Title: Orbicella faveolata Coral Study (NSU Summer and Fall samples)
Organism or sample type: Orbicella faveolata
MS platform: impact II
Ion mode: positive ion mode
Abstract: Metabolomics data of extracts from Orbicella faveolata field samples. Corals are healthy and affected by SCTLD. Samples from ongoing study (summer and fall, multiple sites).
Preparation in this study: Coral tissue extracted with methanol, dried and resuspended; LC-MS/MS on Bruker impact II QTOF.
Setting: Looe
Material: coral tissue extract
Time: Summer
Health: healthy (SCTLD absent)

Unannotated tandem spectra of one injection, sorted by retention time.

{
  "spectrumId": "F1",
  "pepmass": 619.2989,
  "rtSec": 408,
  "peak_list": [[187.1075, 100.0], [619.2953, 83.2], [540.0068, 49.6], [110.0711, 34.7]]
}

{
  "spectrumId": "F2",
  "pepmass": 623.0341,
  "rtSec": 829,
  "peak_list": [[184.0740, 100.0], [540.0063, 61.6], [393.9714, 29.0], [331.9559, 19.7]]
}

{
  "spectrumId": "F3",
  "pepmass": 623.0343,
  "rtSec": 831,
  "peak_list": [[184.0736, 100.0], [540.0071, 61.8], [393.9714, 23.1]]
}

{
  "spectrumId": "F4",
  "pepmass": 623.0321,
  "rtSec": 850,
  "peak_list": [[184.0733, 100.0], [540.0042, 44.5], [393.9703, 25.2], [331.9535, 18.5]]
}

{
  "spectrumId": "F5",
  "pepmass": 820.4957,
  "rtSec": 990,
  "peak_list": [[184.0733, 100.0], [277.1795, 84.1], [820.4946, 37.6], [137.0598, 21.8], [249.1853, 18.3], [617.4756, 11.9], [802.4854, 11.8], [341.3053, 10.9], [231.1743, 9.9], [635.4857, 8.2], [203.1800, 4.9], [351.2170, 4.8], [111.0439, 4.6], [86.0967, 4.1], [138.0634, 2.5], [125.0001, 2.4], [149.0960, 1.5]]
}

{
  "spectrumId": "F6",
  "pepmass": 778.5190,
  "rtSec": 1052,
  "peak_list": [[184.0731, 100.0], [196.0736, 14.9], [518.4924, 6.9], [86.0969, 3.8], [500.4833, 3.0], [95.0864, 1.7], [98.0966, 1.5]]
}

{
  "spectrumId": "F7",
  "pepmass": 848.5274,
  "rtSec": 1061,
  "peak_list": [[305.2113, 100.0], [848.5267, 54.2], [184.0737, 32.6], [137.0601, 26.0], [277.2157, 18.2], [830.5178, 15.8], [645.5090, 15.6], [663.5189, 11.4], [259.2061, 11.4], [379.2508, 6.5], [231.2126, 3.5], [104.1069, 2.7], [161.1339, 2.2], [95.0856, 2.2], [149.0960, 1.9]]
}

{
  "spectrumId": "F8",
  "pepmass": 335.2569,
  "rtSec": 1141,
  "peak_list": [[321.3142, 100.0], [83.0857, 81.7], [97.1013, 72.0], [107.0855, 42.0], [121.1018, 31.2]]
}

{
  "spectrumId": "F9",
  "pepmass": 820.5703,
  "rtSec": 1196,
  "peak_list": [[184.0732, 100.0], [104.1070, 36.6], [820.5711, 26.4], [132.1018, 10.9], [818.6008, 6.9], [146.9821, 2.3]]
}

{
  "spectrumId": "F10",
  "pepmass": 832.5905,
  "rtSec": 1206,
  "peak_list": [[184.0734, 100.0], [832.5906, 94.7], [104.1071, 50.5], [132.1018, 30.6], [220.0369, 12.3], [666.4583, 7.3], [830.5665, 6.4], [706.4899, 5.8]]
}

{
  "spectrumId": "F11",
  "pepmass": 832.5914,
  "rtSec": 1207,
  "peak_list": [[184.0733, 100.0], [832.5892, 99.8], [104.1070, 51.8], [132.1017, 32.6], [220.0365, 13.2], [348.1651, 7.7], [786.5479, 7.1], [666.4557, 6.9], [544.3843, 4.2]]
}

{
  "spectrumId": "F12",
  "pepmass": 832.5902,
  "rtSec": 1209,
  "peak_list": [[184.0734, 100.0], [832.5899, 98.8], [104.1072, 60.1], [132.1021, 37.5], [220.0366, 15.7], [348.1654, 9.3], [666.4573, 8.7], [706.4902, 5.6], [624.4467, 4.7]]
}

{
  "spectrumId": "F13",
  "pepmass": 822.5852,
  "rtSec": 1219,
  "peak_list": [[184.0732, 100.0], [104.1070, 92.8], [822.5855, 68.1], [132.1020, 30.8], [820.5711, 22.5]]
}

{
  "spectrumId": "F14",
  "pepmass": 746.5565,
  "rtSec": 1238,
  "peak_list": [[184.0736, 100.0], [104.1073, 37.6], [746.5552, 34.1], [132.1019, 13.0], [744.5833, 3.4]]
}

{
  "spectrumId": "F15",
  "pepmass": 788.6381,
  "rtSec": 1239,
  "peak_list": [[184.0731, 100.0], [788.6365, 32.0], [522.3784, 12.7], [236.1489, 8.5], [786.5981, 4.8], [502.4105, 4.4], [86.0965, 4.1], [124.9998, 3.4]]
}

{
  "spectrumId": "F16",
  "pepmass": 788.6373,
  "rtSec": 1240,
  "peak_list": [[184.0733, 100.0], [788.6375, 25.5], [522.3787, 9.6], [236.1489, 6.6], [786.5972, 5.2], [86.0963, 4.4], [502.4113, 2.8], [124.9998, 2.7]]
}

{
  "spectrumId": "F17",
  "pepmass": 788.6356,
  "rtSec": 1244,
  "peak_list": [[184.0738, 100.0], [788.6388, 20.5], [522.3799, 7.8], [786.5961, 5.8], [86.0968, 4.1]]
}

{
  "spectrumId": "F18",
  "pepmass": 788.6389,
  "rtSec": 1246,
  "peak_list": [[184.0737, 100.0], [788.6396, 18.9], [786.5997, 5.3], [522.3807, 5.3], [86.0962, 4.7]]
}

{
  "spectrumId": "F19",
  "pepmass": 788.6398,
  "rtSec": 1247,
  "peak_list": [[184.0735, 100.0], [788.6368, 22.4], [786.5961, 8.0], [86.0966, 3.9]]
}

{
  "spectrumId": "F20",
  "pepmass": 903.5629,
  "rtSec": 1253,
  "peak_list": [[903.5580, 100.0], [625.2634, 23.5], [538.2566, 20.8], [565.2426, 16.7], [503.2443, 5.3]]
}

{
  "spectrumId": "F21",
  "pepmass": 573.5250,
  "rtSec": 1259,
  "peak_list": [[573.5231, 100.0], [179.1437, 61.6], [123.0807, 10.9], [293.2110, 10.0], [95.0867, 5.4]]
}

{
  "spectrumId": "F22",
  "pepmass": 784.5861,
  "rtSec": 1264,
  "peak_list": [[184.0737, 100.0], [784.5840, 14.3], [104.1072, 5.2]]
}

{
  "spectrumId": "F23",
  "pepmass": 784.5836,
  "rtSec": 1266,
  "peak_list": [[184.0735, 100.0], [784.5852, 15.4], [104.1072, 4.4]]
}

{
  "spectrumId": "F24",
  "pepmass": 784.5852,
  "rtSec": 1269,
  "peak_list": [[184.0735, 100.0], [784.5848, 13.6], [104.1069, 4.1]]
}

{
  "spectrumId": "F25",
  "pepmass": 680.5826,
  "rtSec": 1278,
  "peak_list": [[85.0285, 100.0], [680.5801, 94.8], [678.5646, 31.6], [109.1016, 6.4], [81.0700, 5.4]]
}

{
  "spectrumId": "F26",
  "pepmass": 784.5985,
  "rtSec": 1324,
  "peak_list": [[184.0736, 100.0], [784.5942, 14.2], [86.0964, 2.9]]
}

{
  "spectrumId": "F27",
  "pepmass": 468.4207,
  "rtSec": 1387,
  "peak_list": [[468.4199, 100.0], [97.1018, 15.5], [83.0862, 12.0], [123.1174, 2.4]]
}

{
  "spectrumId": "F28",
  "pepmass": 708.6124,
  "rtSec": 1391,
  "peak_list": [[708.6109, 100.0], [85.0290, 91.6], [706.5959, 23.8], [144.1026, 10.1], [109.1019, 4.9]]
}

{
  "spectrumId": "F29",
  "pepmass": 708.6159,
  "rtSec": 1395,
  "peak_list": [[708.6129, 100.0], [85.0289, 81.8], [706.5959, 18.5], [97.1014, 5.5]]
}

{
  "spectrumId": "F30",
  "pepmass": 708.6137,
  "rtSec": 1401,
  "peak_list": [[708.6126, 100.0], [85.0289, 73.6], [144.1025, 11.5], [97.1012, 5.0]]
}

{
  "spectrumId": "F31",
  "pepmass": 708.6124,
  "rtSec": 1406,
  "peak_list": [[708.6146, 100.0], [85.0293, 83.6], [706.6003, 10.2], [95.0859, 6.4], [121.1019, 2.9]]
}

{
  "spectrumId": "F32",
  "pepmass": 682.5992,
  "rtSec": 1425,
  "peak_list": [[682.5958, 100.0], [85.0287, 96.3], [144.1018, 11.0], [339.2529, 5.6], [95.0858, 4.9]]
}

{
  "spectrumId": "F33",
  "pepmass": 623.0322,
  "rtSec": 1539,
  "peak_list": [[540.0089, 100.0], [393.9712, 69.9], [455.9874, 44.1], [413.9778, 40.1], [331.9545, 36.1], [289.9441, 25.3], [291.9388, 19.4], [125.9936, 19.2]]
}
